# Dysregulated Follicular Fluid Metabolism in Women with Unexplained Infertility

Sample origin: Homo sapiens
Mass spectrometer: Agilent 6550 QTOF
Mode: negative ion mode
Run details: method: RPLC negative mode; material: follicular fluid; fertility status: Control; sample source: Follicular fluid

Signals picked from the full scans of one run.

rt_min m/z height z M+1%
21.55 256.2324 2.5e2 - -
21.56 136.8871 1.5e3 - -
21.56 159.8419 7.1e2 - -
21.56 187.8676 4.1e2 - -
21.56 258.9949 3.8e2 - -
21.58 252.8956 5.1e2 - -
21.60 180.9693 8.7e2 - -
21.60 256.7599 6.0e2 - -
21.60 262.9900 4.3e2 - -
21.60 210.8383 4.3e2 - -
21.60 358.9875 4.3e2 - -
21.60 130.9224 4.2e2 - -
21.60 235.9255 3.2e2 - -
21.60 151.9140 3.0e2 - -
21.61 224.9919 5.1e2 - -
21.63 242.9794 7.9e2 - -
21.63 230.9830 7.8e2 - -
21.63 135.8903 7.1e2 - -
21.63 202.9553 6.3e2 - -
21.63 148.9463 4.6e2 - -
21.63 230.8999 4.0e2 - -
21.65 184.8684 1.1e3 - -
21.65 158.9159 7.7e2 - -
21.65 332.9121 5.0e2 - -
21.65 168.9871 4.9e2 - -
21.65 236.9902 4.2e2 - -
21.65 246.9924 4.2e2 - -
21.65 288.8708 3.7e2 - -
21.65 214.9899 3.5e2 - -
21.65 126.8979 3.4e2 - -
21.66 331.9132 4.7e2 - -
21.66 256.8134 4.5e2 - -
21.66 228.8456 3.3e2 - -
21.68 162.0159 5.4e2 - -
21.68 281.2428 4.8e2 - -
21.72 154.9432 1.1e3 - -
21.72 154.9544 8.6e2 - -
21.72 266.7717 5.7e2 - -
21.73 192.9269 8.9e2 - -
21.73 266.7955 6.1e2 - -
